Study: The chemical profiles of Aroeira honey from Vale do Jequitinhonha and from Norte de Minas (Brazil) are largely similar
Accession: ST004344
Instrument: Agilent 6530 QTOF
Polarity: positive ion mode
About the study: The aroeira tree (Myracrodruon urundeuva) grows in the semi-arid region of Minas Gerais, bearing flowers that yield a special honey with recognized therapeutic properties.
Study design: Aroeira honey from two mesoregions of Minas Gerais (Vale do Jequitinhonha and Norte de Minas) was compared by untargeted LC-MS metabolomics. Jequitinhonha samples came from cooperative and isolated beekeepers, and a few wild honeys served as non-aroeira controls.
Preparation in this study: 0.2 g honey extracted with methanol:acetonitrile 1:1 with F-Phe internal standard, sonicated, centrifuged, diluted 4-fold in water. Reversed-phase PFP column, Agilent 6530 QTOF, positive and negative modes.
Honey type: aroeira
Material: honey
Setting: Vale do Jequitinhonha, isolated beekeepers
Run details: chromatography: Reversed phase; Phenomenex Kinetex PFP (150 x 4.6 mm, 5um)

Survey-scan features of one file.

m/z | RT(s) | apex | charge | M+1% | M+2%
332.111 | 399 | 4.0e3 | - | - | -
339.105 | 399 | 2.1e3 | - | - | -
168.091 | 399 | 1.3e3 | - | - | -
321.097 | 399 | 1.4e3 | - | - | -
112.040 | 399 | 1.3e3 | - | - | -
381.052 | 399 | 9.4e2 | - | - | -
279.161 | 400 | 1.5e3 | - | - | -
156.078 | 400 | 1.8e3 | - | - | -
454.173 | 400 | 1.2e3 | - | - | -
256.101 | 400 | 1.1e3 | - | - | -
342.110 | 401 | 1.4e3 | - | - | -
202.100 | 401 | 1.1e3 | - | - | -
310.085 | 401 | 1.1e3 | - | - | -
166.958 | 401 | 9.6e2 | - | - | -
401.192 | 402 | 2.3e3 | - | - | -
265.025 | 403 | 1.7e3 | - | - | -
302.144 | 403 | 3.6e3 | - | - | -
414.267 | 403 | 1.1e3 | - | - | -
202.106 | 404 | 2.1e3 | - | - | -
184.096 | 404 | 1.7e3 | - | - | -
126.965 | 404 | 1.1e3 | - | - | -
133.928 | 405 | 2.2e3 | - | - | -
140.959 | 406 | 1.4e3 | - | - | -
144.101 | 406 | 1.0e3 | - | - | -
121.029 | 406 | 2.4e3 | - | - | -
271.073 | 406 | 1.1e3 | - | - | -
123.118 | 406 | 1.0e3 | - | - | -
122.056 | 406 | 9.6e2 | - | - | -
393.205 | 407 | 1.3e3 | - | - | -
303.149 | 407 | 1.1e3 | - | - | -
283.121 | 407 | 2.5e3 | - | - | -
135.044 | 407 | 1.1e3 | - | - | -
179.087 | 407 | 1.0e3 | - | - | -
247.144 | 408 | 2.9e3 | - | - | -
446.204 | 408 | 1.2e3 | - | - | -
104.009 | 408 | 9.8e2 | - | - | -
409.163 | 408 | 1.3e3 | - | - | -
216.979 | 409 | 1.1e3 | - | - | -
275.117 | 409 | 1.0e3 | - | - | -
274.119 | 410 | 3.7e3 | - | - | -
156.077 | 410 | 2.9e3 | - | - | -
228.113 | 410 | 1.3e3 | - | - | -
398.217 | 410 | 1.3e3 | - | - | -
230.129 | 410 | 4.0e3 | - | - | -
342.109 | 410 | 2.5e3 | - | - | -
100.932 | 410 | 2.2e3 | - | - | -
258.124 | 410 | 2.0e3 | - | - | -
256.109 | 411 | 2.6e3 | - | - | -
138.964 | 411 | 1.4e3 | - | - | -
227.123 | 411 | 1.2e3 | - | - | -
231.129 | 411 | 9.5e2 | - | - | -
342.105 | 411 | 2.3e3 | - | - | -
152.981 | 411 | 1.5e3 | - | - | -
148.076 | 411 | 1.0e3 | - | - | -
185.109 | 412 | 1.6e3 | - | - | -
116.932 | 412 | 1.5e3 | - | - | -
231.085 | 412 | 1.1e3 | - | - | -
333.106 | 412 | 1.2e3 | - | - | -
221.092 | 413 | 2.4e3 | - | - | -
191.118 | 413 | 2.2e3 | - | - | -
262.106 | 413 | 2.0e3 | - | - | -
234.113 | 413 | 1.9e3 | - | - | -
161.060 | 413 | 1.7e3 | - | - | -
162.130 | 413 | 1.5e3 | - | - | -
157.076 | 413 | 1.5e3 | - | - | -
252.122 | 413 | 1.3e3 | - | - | -
367.150 | 413 | 2.2e3 | - | - | -
393.298 | 413 | 1.4e3 | - | - | -
187.087 | 413 | 1.2e3 | - | - | -
284.150 | 414 | 4.2e3 | 1 | 21 | -
262.109 | 414 | 1.8e3 | - | - | -
152.903 | 414 | 1.5e3 | - | - | -
265.024 | 414 | 1.4e3 | - | - | -
176.089 | 414 | 1.0e3 | - | - | -
529.153 | 414 | 9.7e2 | - | - | -
136.076 | 414 | 3.1e3 | - | - | -
281.121 | 414 | 2.7e3 | - | - | -
282.128 | 414 | 1.4e3 | - | - | -
140.954 | 414 | 1.2e3 | - | - | -
127.073 | 414 | 1.1e3 | - | - | -
194.118 | 415 | 4.2e3 | - | - | -
118.065 | 415 | 1.5e3 | - | - | -
339.154 | 415 | 1.3e3 | - | - | -
218.113 | 415 | 1.2e3 | - | - | -
105.034 | 415 | 1.1e3 | - | - | -
160.076 | 415 | 3.3e3 | - | - | -
192.065 | 415 | 1.1e3 | - | - | -
174.054 | 415 | 1.1e3 | - | - | -
401.192 | 416 | 2.8e3 | 1 | 24 | -
414.271 | 416 | 1.8e3 | - | - | -
120.044 | 416 | 1.4e3 | - | - | -
165.055 | 416 | 1.0e3 | - | - | -
398.219 | 416 | 1.0e3 | - | - | -
382.149 | 416 | 9.5e2 | - | - | -
229.134 | 417 | 2.9e3 | 1 | 26 | -
170.996 | 417 | 1.5e3 | - | - | -
116.930 | 417 | 1.4e3 | - | - | -
294.133 | 417 | 1.2e3 | - | - | -
405.152 | 417 | 1.2e3 | - | - | -
363.115 | 417 | 1.1e3 | - | - | -
